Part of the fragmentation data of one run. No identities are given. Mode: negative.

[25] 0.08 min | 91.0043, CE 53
54.530 : 71,
56.424 : 68,
58.579 : 88,
61.382 : 75,
64.593 : 83,
65.023 : 70,
73.664 : 98,
74.816 : 79,
78.946 : 89,
79.135 : 100,
79.845 : 91,
84.003 : 88

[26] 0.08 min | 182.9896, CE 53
68.996 : 100,
112.987 : 30

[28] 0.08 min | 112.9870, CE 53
68.996 : 100

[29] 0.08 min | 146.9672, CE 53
61.988 : 100

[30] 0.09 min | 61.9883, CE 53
61.988 : 100

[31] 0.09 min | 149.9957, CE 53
82.928 : 34,
91.990 : 63,
106.006 : 39,
135.135 : 30,
149.996 : 100

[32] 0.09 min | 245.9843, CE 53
61.988 : 100

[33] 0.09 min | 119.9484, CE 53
61.988 : 100

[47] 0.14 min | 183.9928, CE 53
68.996 : 100,
69.999 : 47,
91.990 : 6,
100.060 : 4,
112.988 : 9,
113.990 : 22

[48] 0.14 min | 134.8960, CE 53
56.943 : 8,
65.015 : 15,
92.026 : 29,
99.927 : 69,
134.896 : 100

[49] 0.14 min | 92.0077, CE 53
65.240 : 75,
66.951 : 86,
70.562 : 77,
87.265 : 100

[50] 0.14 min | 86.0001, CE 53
50.521 : 7,
82.735 : 8,
86.000 : 100

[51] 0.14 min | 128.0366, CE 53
64.001 : 17,
91.992 : 48,
100.036 : 19,
103.044 : 23,
128.037 : 100

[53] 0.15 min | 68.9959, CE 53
57.173 : 100

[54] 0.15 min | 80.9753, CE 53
50.114 : 85,
57.385 : 81,
58.165 : 85,
74.827 : 100,
79.223 : 92

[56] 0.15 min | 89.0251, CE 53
50.930 : 11,
66.881 : 14,
89.025 : 100

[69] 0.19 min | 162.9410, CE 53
61.988 : 100

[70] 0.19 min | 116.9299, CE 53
73.030 : 16,
91.992 : 4,
99.927 : 100,
116.930 : 54

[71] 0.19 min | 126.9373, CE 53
52.065 : 14,
79.009 : 12,
82.947 : 100,
91.992 : 18,
117.008 : 15

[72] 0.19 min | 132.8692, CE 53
68.996 : 100,
71.014 : 23,
91.992 : 9,
112.987 : 11,
115.005 : 23,
132.869 : 68

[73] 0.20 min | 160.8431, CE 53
50.897 : 20,
74.156 : 22,
160.844 : 100

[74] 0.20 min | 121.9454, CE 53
61.988 : 100,
71.846 : 5,
85.759 : 4,
91.990 : 5,
114.723 : 4

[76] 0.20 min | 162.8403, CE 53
61.988 : 100,
91.991 : 6,
162.840 : 13

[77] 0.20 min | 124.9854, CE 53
61.988 : 100,
67.898 : 4,
96.961 : 16,
120.882 : 4

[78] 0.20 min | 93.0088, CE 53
51.901 : 21,
64.007 : 37,
65.015 : 92,
65.999 : 36,
93.010 : 100

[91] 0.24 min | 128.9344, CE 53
53.734 : 20,
56.388 : 20,
57.598 : 19,
57.739 : 21,
69.735 : 22,
71.131 : 20,
78.252 : 20,
84.944 : 100,
96.381 : 22

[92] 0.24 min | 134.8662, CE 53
64.905 : 6,
65.014 : 21,
71.891 : 8,
91.991 : 13,
92.026 : 29,
99.927 : 65,
134.867 : 100

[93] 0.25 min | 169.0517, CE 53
61.060 : 66,
65.031 : 70,
83.015 : 100,
91.993 : 98

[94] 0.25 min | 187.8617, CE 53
50.074 : 11,
61.988 : 100,
141.870 : 47,
159.881 : 42

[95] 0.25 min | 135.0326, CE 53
65.015 : 41,
92.022 : 15,
92.027 : 66,
99.927 : 100,
105.849 : 14,
113.896 : 15,
135.033 : 43

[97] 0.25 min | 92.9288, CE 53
65.014 : 100,
80.095 : 38,
92.929 : 80

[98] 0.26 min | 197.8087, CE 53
56.018 : 27,
61.988 : 95,
70.999 : 24,
150.182 : 28,
162.841 : 100

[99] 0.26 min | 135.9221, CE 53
61.989 : 100,
86.944 : 11,
91.990 : 13,
119.039 : 11

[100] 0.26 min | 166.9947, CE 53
60.062 : 19,
62.047 : 19,
68.996 : 100,
91.991 : 37

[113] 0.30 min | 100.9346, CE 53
51.973 : 66,
54.124 : 73,
91.991 : 100

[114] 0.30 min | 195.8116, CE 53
51.950 : 20,
61.989 : 24,
138.173 : 29,
160.844 : 100,
195.812 : 35

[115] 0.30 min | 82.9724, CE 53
55.002 : 81,
63.089 : 100,
63.911 : 89

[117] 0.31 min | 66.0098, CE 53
50.600 : 2,
57.233 : 2,
59.769 : 2,
60.408 : 2,
66.010 : 100

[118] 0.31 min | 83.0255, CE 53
50.780 : 11,
52.600 : 15,
68.792 : 14,
83.026 : 100

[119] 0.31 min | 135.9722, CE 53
61.988 : 100,
100.927 : 8,
105.113 : 7,
135.972 : 18

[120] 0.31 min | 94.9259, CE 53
55.644 : 61,
67.309 : 66,
68.962 : 64,
79.489 : 58,
90.524 : 65,
92.476 : 61,
94.926 : 100

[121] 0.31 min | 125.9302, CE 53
65.999 : 35,
91.989 : 91,
91.994 : 52,
125.931 : 100

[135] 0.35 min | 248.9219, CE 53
52.967 : 38,
63.924 : 43,
91.993 : 70,
99.927 : 100,
106.000 : 43,
136.044 : 40

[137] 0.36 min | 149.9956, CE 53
88.070 : 73,
88.075 : 66,
91.993 : 100,
111.873 : 62,
115.842 : 62

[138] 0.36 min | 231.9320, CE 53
61.988 : 100,
91.989 : 10,
99.927 : 18,
115.876 : 9,
160.205 : 10

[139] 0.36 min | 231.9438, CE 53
61.988 : 100,
66.062 : 7,
99.927 : 17,
101.912 : 7,
129.064 : 9,
180.053 : 7,
187.809 : 7

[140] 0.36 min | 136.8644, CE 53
65.999 : 37,
79.958 : 24,
99.927 : 40,
136.864 : 100

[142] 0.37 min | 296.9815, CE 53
68.996 : 100,
91.990 : 40,
92.069 : 25,
103.008 : 19

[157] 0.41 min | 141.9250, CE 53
59.935 : 23,
60.054 : 21,
61.988 : 36,
99.927 : 100,
109.935 : 39,
124.941 : 22,
127.977 : 27

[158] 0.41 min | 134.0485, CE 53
90.010 : 37,
91.991 : 60,
107.037 : 32,
112.143 : 28,
134.049 : 100

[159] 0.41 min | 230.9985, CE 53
61.023 : 22,
68.075 : 21,
68.996 : 100,
78.884 : 20,
92.079 : 23

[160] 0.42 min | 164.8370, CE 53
61.989 : 100,
94.075 : 47,
103.954 : 50,
156.820 : 58

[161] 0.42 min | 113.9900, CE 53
50.513 : 39,
53.152 : 39,
53.584 : 36,
68.996 : 100,
69.999 : 95,
72.145 : 50,
72.776 : 46,
102.096 : 48

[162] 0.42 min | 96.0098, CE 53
50.003 : 86,
68.014 : 100,
91.993 : 25,
96.010 : 35

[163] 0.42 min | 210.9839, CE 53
68.996 : 92,
121.058 : 100,
131.167 : 87,
138.101 : 100,
192.961 : 100

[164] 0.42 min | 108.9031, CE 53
61.520 : 47,
81.986 : 56,
91.989 : 100,
107.101 : 63

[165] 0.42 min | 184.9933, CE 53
57.353 : 17,
64.574 : 17,
68.996 : 100,
75.296 : 19,
91.993 : 31,
182.740 : 20

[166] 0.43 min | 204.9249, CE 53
55.914 : 13,
61.988 : 100,
76.031 : 10,
91.993 : 17

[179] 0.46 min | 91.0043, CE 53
52.569 : 100,
63.414 : 75

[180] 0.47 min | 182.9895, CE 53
68.996 : 100,
112.987 : 24

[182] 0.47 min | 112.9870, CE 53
68.996 : 100

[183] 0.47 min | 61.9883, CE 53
61.988 : 100

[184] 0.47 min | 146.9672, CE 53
61.988 : 100

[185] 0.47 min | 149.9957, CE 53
54.905 : 21,
61.963 : 19,
64.952 : 20,
106.006 : 51,
107.005 : 24,
149.996 : 100

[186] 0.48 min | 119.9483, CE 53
61.988 : 100

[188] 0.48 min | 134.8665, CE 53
65.014 : 19,
70.896 : 10,
75.028 : 12,
89.108 : 10,
91.991 : 11,
92.026 : 43,
99.927 : 49,
134.867 : 100

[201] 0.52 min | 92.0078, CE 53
59.789 : 100,
72.877 : 95

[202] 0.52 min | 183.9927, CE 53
68.996 : 100,
69.999 : 49,
112.987 : 9,
113.991 : 20,
160.807 : 4

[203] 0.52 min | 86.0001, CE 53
54.161 : 6,
55.028 : 6,
57.444 : 6,
59.628 : 5,
63.878 : 5,
65.831 : 7,
73.912 : 6,
77.336 : 6,
86.000 : 100

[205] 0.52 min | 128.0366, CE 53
58.640 : 11,
65.375 : 11,
65.748 : 12,
75.076 : 10,
79.172 : 11,
91.993 : 14,
111.549 : 12,
128.037 : 100

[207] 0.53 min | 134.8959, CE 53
65.015 : 29,
92.026 : 65,
99.927 : 70,
134.896 : 100

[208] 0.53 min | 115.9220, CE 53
51.190 : 91,
60.512 : 73,
61.374 : 93,
75.765 : 80,
77.901 : 85,
82.742 : 78,
84.641 : 78,
91.360 : 92,
102.219 : 100

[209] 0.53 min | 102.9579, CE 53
57.803 : 48,
59.014 : 68,
61.988 : 80,
83.492 : 52,
91.992 : 100,
98.348 : 66

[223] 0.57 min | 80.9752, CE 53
57.350 : 98,
59.949 : 95,
65.215 : 100,
76.314 : 99

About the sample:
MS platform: Thermo Q Exactive Orbitrap
Sample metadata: run type: pooled QC; sample source: Quality Control; chromatography: HILIC; Merck SeQuant ZIC-HILIC (150 x 2.1 mm, 5 µm); material: Duodenum
Study: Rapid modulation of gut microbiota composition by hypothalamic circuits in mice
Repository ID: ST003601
